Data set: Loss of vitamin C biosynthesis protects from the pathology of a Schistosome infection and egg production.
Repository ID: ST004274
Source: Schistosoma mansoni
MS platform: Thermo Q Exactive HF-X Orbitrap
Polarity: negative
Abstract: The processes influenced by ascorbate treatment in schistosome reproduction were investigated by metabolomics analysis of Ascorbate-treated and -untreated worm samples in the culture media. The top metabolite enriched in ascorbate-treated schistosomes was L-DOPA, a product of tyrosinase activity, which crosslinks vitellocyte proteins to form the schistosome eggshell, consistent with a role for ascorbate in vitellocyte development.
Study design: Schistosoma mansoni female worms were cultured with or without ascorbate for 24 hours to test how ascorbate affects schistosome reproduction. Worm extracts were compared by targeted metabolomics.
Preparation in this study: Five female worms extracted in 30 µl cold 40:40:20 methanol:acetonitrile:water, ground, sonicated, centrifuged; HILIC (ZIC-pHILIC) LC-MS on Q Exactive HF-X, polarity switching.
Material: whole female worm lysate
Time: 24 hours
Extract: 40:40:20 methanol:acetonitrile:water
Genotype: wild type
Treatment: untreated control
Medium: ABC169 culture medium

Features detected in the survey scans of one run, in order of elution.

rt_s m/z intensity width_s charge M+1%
136 400.343 2.0e5 43 - -
136 159.103 1.9e5 10 - -
136 165.056 1.7e5 24 - -
136 132.038 1.7e5 30 - -
136 381.241 1.7e5 16 - -
136 176.039 1.4e5 9 - -
136 71.014 1.4e5 10 - -
137 162.982 4.0e5 77 - -
137 353.210 3.4e5 42 - -
137 341.196 3.3e5 50 - -
137 294.179 2.6e5 42 - -
137 111.045 2.4e5 30 - -
137 87.030 1.4e5 8 - -
138 240.970 5.0e5 51 - -
138 79.957 4.6e5 11 - -
138 156.005 3.1e5 12 - -
138 144.111 2.3e5 24 - -
138 117.929 2.2e5 34 - -
138 380.256 2.1e5 44 - -
138 171.016 1.4e5 8 - -
139 135.042 3.5e5 7 - -
139 158.989 2.0e5 25 - -
139 266.151 1.8e5 7 - -
139 366.271 1.4e5 16 - -
140 112.999 3.7e5 78 - -
140 160.869 3.0e5 15 - -
140 225.088 1.2e5 7 - -
140 184.904 1.1e5 16 - -
142 130.957 1.5e5 20 - -
142 126.019 1.4e5 9 - -
142 183.913 1.3e5 16 - -
142 169.993 1.2e5 7 - -
144 128.036 2.9e6 5 - -
144 298.943 1.4e6 5 - -
144 106.981 7.3e5 5 - -
144 352.224 3.9e5 11 - -
144 367.358 3.7e5 51 - -
144 160.911 2.0e5 32 - -
144 459.327 2.0e5 41 - -
144 600.323 1.3e5 12 - -
144 155.110 9.8e4 7 - -
145 117.931 1.9e5 22 - -
145 792.576 1.7e5 17 - -
145 262.882 1.2e5 11 - -
146 127.014 1.7e5 12 - -
146 353.342 1.2e5 9 - -
146 149.908 1.2e5 7 - -
147 255.307 5.5e5 22 - -
147 695.311 1.3e5 6 - -
148 722.513 4.3e5 31 - -
148 447.134 2.8e5 42 - -
148 870.617 1.9e5 16 - -
148 764.524 1.8e5 24 - -
148 327.191 1.7e5 31 - -
148 795.574 1.2e5 11 - -
149 79.957 3.7e5 10 - -
149 341.206 1.8e5 9 - -
149 163.040 1.2e5 10 - -
149 167.144 1.1e5 10 - -
150 144.992 2.9e5 27 - -
150 227.165 2.7e5 22 - -
150 229.181 2.0e5 31 - -
150 155.037 1.2e5 11 - -
152 244.986 1.4e5 18 - -
152 109.029 1.3e5 6 - -
152 293.180 1.3e5 12 - -
153 241.145 4.0e5 26 - -
153 136.991 2.6e5 23 - -
153 211.915 1.9e5 28 - -
153 371.172 1.6e5 14 - -
154 253.145 2.4e6 22 1 15
154 209.155 2.2e6 20 1 13
154 83.050 1.8e6 23 - -
154 259.109 1.1e6 18 - -
154 265.148 1.0e6 45 - -
154 182.915 6.3e5 31 - -
154 141.924 6.0e5 42 - -
154 209.916 5.1e5 12 - -
154 249.032 5.0e5 17 - -
154 79.957 4.7e5 5 - -
154 153.900 4.4e5 30 - -
154 184.984 4.2e5 122 - -
154 819.595 3.8e5 31 - -
154 142.020 3.5e5 11 - -
154 252.124 3.0e5 43 - -
154 72.993 3.0e5 52 - -
154 184.913 2.9e5 10 - -
154 132.923 2.1e5 12 - -
154 135.050 2.0e5 8 - -
154 916.607 1.8e5 20 - -
154 790.539 1.8e5 16 - -
154 738.508 1.4e5 14 - -
154 171.016 1.4e5 7 - -
154 144.066 1.1e5 9 - -
154 381.241 9.9e4 7 - -
154 125.024 9.8e4 11 - -
155 85.004 5.1e5 37 - -
155 766.539 4.1e5 26 - -
155 251.979 3.3e5 17 - -
155 748.529 3.0e5 20 - -
155 792.555 2.6e5 19 - -
155 307.065 2.0e5 17 - -
155 225.186 1.9e5 7 - -
155 267.233 1.8e5 8 - -
155 353.343 1.5e5 6 - -
155 744.554 1.3e5 9 - -
156 309.171 1.2e6 28 1 16
156 255.241 4.7e5 25 - -
156 398.200 3.1e5 23 - -
156 140.939 2.1e5 24 - -
156 845.611 2.1e5 50 - -
156 344.166 2.0e5 47 - -
156 189.945 1.6e5 9 - -
156 311.099 1.2e5 8 - -
157 149.905 3.2e6 31 - -
157 208.958 1.9e6 23 - -
157 114.913 1.6e6 10 - -
157 112.985 1.3e6 19 - -
157 114.960 1.2e6 31 - -
157 114.939 1.1e6 9 - -
157 151.903 1.0e6 33 - -
157 249.981 7.8e5 15 - -
157 370.169 7.2e5 25 - -
157 130.095 7.0e5 17 - -
157 116.911 6.9e5 17 - -
157 105.955 6.7e5 12 - -
157 114.933 5.8e5 18 - -
157 151.902 5.3e5 25 - -
157 116.958 5.3e5 25 - -
157 182.905 3.6e5 20 - -
157 238.877 3.4e5 10 - -
157 116.931 3.4e5 11 - -
157 114.940 3.2e5 12 - -
157 283.274 2.7e5 12 - -
157 221.801 2.2e5 31 - -
157 136.040 2.1e5 31 - -
157 262.882 2.0e5 10 - -
157 239.140 2.0e5 14 - -
157 239.970 1.9e5 6 - -
157 77.873 9.7e4 10 - -
158 203.869 3.1e6 8 - -
158 149.945 2.5e6 34 - -
158 125.899 2.5e6 34 - -
158 205.867 2.4e6 9 - -
158 130.931 2.1e6 28 - -
158 103.957 1.4e6 28 - -
158 127.897 1.3e6 36 - -
158 212.835 9.4e5 8 - -
158 132.929 8.2e5 25 - -
158 114.934 7.0e5 14 - -
158 115.933 6.4e5 16 - -
158 207.865 4.8e5 10 - -
158 216.830 2.3e5 11 - -
158 264.881 2.2e5 17 - -
158 223.798 1.6e5 17 - -
158 138.056 1.3e5 8 - -
159 214.833 7.0e5 17 - -
159 116.958 6.5e5 16 - -
159 236.879 5.4e5 7 - -
159 277.123 4.3e5 11 - -
159 372.167 3.4e5 15 - -
159 846.622 2.2e5 31 - -
159 400.198 1.7e5 18 - -
159 77.817 1.0e5 9 - -
161 273.127 1.1e6 14 - -
161 285.207 3.0e5 31 - -
161 760.569 2.4e5 8 - -
161 88.933 2.3e5 12 - -
161 215.960 2.1e5 9 - -
162 188.986 1.2e6 10 - -
162 151.040 1.1e6 8 - -
162 196.025 6.9e5 9 - -
162 116.911 5.7e5 14 - -
162 296.100 3.6e5 5 - -
162 358.296 2.3e5 5 - -
163 213.964 2.2e6 9 - -
163 221.082 2.1e6 8 - -
163 185.118 1.8e6 10 - -
163 196.011 1.5e6 8 - -
163 238.109 1.5e6 9 - -
163 135.942 9.2e5 6 - -
163 209.095 8.2e5 5 - -
163 177.092 8.2e5 6 - -
163 201.150 7.2e5 6 - -
163 229.108 5.9e5 5 - -
163 136.000 5.7e5 7 - -
163 179.071 5.3e5 12 - -
163 397.307 4.1e5 8 - -
163 241.108 3.5e5 5 - -
163 215.129 3.1e5 9 - -
164 508.340 3.1e6 7 1 28
164 580.362 2.7e6 7 1 28
164 159.103 2.5e6 5 - -
164 96.960 2.2e6 6 - -
164 327.181 1.8e6 7 - -
164 498.289 1.7e6 6 1 29
164 215.092 1.7e6 7 - -
164 141.092 1.5e6 6 - -
164 325.166 1.5e6 6 - -
164 282.208 1.5e6 7 - -
164 204.124 1.5e6 7 - -
164 169.087 1.5e6 5 - -
164 201.113 1.4e6 6 - -
164 343.140 1.3e6 6 - -
164 167.071 1.1e6 10 - -
164 187.134 1.1e6 7 - -
164 117.034 1.1e6 5 - -
164 227.129 1.1e6 7 - -
164 366.081 1.1e6 5 - -
164 213.113 1.0e6 6 - -
164 608.393 9.8e5 6 - -
164 164.900 9.7e5 5 - -
164 247.109 8.6e5 3 - -
164 229.145 7.8e5 7 - -
164 318.158 7.6e5 3 - -
164 153.092 7.5e5 8 - -
164 213.054 6.8e5 6 - -
164 211.098 6.3e5 3 - -
164 558.333 6.2e5 6 - -
164 225.077 6.1e5 6 - -
164 217.108 6.0e5 6 - -
164 297.135 5.5e5 3 - -
164 209.082 5.3e5 3 - -
164 111.081 5.2e5 3 - -
164 610.409 5.1e5 8 - -
164 211.061 4.6e5 5 - -
164 602.346 4.4e5 6 - -
164 181.087 3.7e5 5 - -
164 197.049 3.4e5 14 - -
165 113.061 3.1e6 5 - -
165 277.156 3.1e6 5 - -
165 281.060 2.4e6 5 - -
165 107.050 2.4e6 7 - -
165 153.056 2.3e6 5 - -
165 184.002 2.1e6 7 - -
165 93.034 2.1e6 5 - -
165 121.041 2.1e6 5 - -
165 243.171 1.8e6 5 - -
165 151.076 1.8e6 6 - -
165 256.086 1.7e6 8 2 42
165 509.762 1.6e6 5 - -
165 179.035 1.6e6 3 - -
165 162.903 1.5e6 5 - -
165 307.112 1.4e6 16 - -
165 519.149 1.4e6 7 1 31
165 140.951 1.4e6 3 - -
165 234.064 1.3e6 6 - -
165 159.066 1.3e6 9 - -
165 173.082 1.3e6 8 - -
165 666.345 1.2e6 3 - -
165 79.957 1.2e6 5 - -
165 261.128 1.1e6 5 - -
165 172.061 1.1e6 6 - -
165 154.087 9.6e5 5 - -
165 237.125 9.3e5 7 - -
165 110.025 9.2e5 3 - -
165 883.534 9.1e5 6 - -
165 125.061 9.0e5 3 - -
165 225.402 8.8e5 8 - -
165 276.111 8.5e5 7 - -
165 183.103 8.4e5 8 - -
165 263.094 8.2e5 6 - -
165 578.346 7.1e5 3 - -
165 197.082 7.0e5 5 - -
165 194.082 7.0e5 9 - -
165 155.071 6.8e5 8 - -
165 95.025 6.6e5 5 - -
165 162.020 6.6e5 8 - -
165 242.967 6.6e5 10 - -
165 203.129 5.8e5 6 - -
165 300.491 5.0e5 6 - -
165 183.066 4.8e5 8 - -
165 227.093 4.7e5 7 - -
165 375.189 4.7e5 7 - -
165 257.140 4.6e5 7 - -
165 183.033 3.9e5 6 - -
165 77.829 3.5e5 10 - -
165 223.978 3.2e5 17 - -
165 213.077 2.6e5 7 - -
166 478.294 2.5e6 3 - -
166 131.071 2.1e6 26 - -
166 269.104 1.9e6 6 - -
166 630.378 1.8e6 6 1 29
166 450.299 1.6e6 5 - -
166 857.519 1.6e6 6 - -
166 861.551 1.6e6 6 1 53
166 528.309 1.5e6 5 - -
166 247.072 1.5e6 7 - -
166 386.146 1.3e6 7 - -
166 203.093 1.3e6 8 - -
166 226.120 1.3e6 5 - -
166 164.035 1.2e6 5 - -
166 500.278 1.2e6 3 - -
166 299.114 1.1e6 5 - -
166 159.030 1.1e6 10 - -
166 504.310 1.1e6 7 - -
166 254.080 1.1e6 3 - -
166 863.565 1.0e6 5 - -
166 909.551 8.7e5 5 - -
166 157.051 8.3e5 6 - -
166 173.045 8.1e5 18 - -
166 143.035 8.1e5 11 - -
166 659.413 7.2e5 5 - -
166 647.321 7.0e5 6 - -
166 492.346 6.1e5 7 - -
166 226.018 6.0e5 9 - -
166 466.330 5.7e5 6 - -
166 437.267 5.3e5 9 - -
166 534.356 4.9e5 9 - -
166 494.325 4.6e5 7 - -
166 656.394 4.4e5 8 - -
166 141.056 4.4e5 8 - -
166 833.519 4.3e5 5 - -
166 77.875 4.2e5 5 - -
166 97.066 3.9e5 11 - -
166 584.357 3.5e5 8 - -
166 111.009 3.4e5 56 - -
166 189.113 3.1e5 10 - -
166 96.009 2.9e5 29 - -
167 836.546 2.1e6 6 1 53
167 834.530 1.9e6 5 1 57
167 658.409 9.7e5 8 - -
167 125.035 9.5e5 9 - -
167 243.078 8.6e5 6 - -
167 409.236 8.2e5 5 - -
167 822.565 7.1e5 6 - -
167 422.268 6.0e5 6 - -
167 556.326 5.6e5 7 - -
167 201.077 5.4e5 11 - -
167 91.055 4.8e5 31 - -
167 794.534 4.2e5 7 - -
167 362.102 3.5e5 6 - -
169 838.561 2.9e6 9 1 66
169 149.024 1.9e6 41 - -
169 810.530 1.9e6 8 1 52
169 135.042 1.5e6 8 - -
169 135.041 1.3e6 5 - -
169 126.017 8.0e5 113 - -
169 248.154 5.7e5 17 - -
169 122.025 5.2e5 10 - -
169 135.039 4.4e5 7 - -
169 187.061 3.9e5 16 - -
169 203.002 3.7e5 15 - -
169 229.135 3.1e5 29 - -
169 197.063 2.7e5 11 - -
169 377.136 2.0e5 5 - -
170 164.072 3.7e5 45 - -
170 253.015 2.8e5 26 - -
170 94.997 2.3e5 8 - -
170 151.051 2.2e5 8 - -
171 96.977 5.3e5 6 - -
171 165.078 2.6e5 7 - -
172 179.092 7.9e5 12 - -
172 119.071 4.5e5 14 - -
173 176.984 4.2e5 53 - -
173 219.107 2.3e5 32 - -
173 87.060 1.7e5 33 - -
174 241.085 3.2e5 12 - -
174 795.537 1.3e5 10 - -
174 269.081 1.3e5 8 - -
175 248.084 9.4e5 28 - -
175 249.136 6.6e5 22 - -
175 100.012 2.4e5 6 - -
175 244.130 1.7e5 8 - -
176 153.067 2.5e5 15 - -
178 156.998 3.8e5 18 - -
178 722.513 2.6e5 25 - -
178 283.256 1.9e5 18 - -
178 645.305 1.6e5 7 - -
178 117.079 1.4e5 11 - -
178 152.048 1.4e5 15 - -
178 108.022 1.3e5 10 - -
178 258.146 1.1e5 11 - -
179 76.970 2.5e6 36 - -
179 116.072 5.3e5 44 - -
179 293.176 3.5e5 28 - -
179 94.964 3.0e5 8 - -
179 99.020 2.5e5 34 - -
179 313.165 2.4e5 14 - -
179 179.989 2.3e5 28 - -
179 186.113 1.6e5 11 - -
179 234.102 1.4e5 9 - -
179 867.594 1.1e5 12 - -
180 135.015 2.0e6 16 - -
180 187.109 5.2e5 36 - -
180 259.120 2.9e5 35 - -
180 138.056 2.3e5 17 - -
181 166.051 1.3e6 24 - -
181 152.986 9.7e5 16 - -
181 215.982 9.4e5 18 - -
181 122.025 6.0e5 29 - -
181 231.135 4.3e5 28 - -
181 179.056 4.2e5 18 - -
181 342.146 3.1e5 20 - -
181 198.054 3.0e5 15 - -
181 112.999 2.8e5 31 - -
181 185.045 2.5e5 15 - -
181 144.067 2.0e5 25 - -
181 219.028 1.9e5 23 - -
181 77.886 1.1e5 8 - -
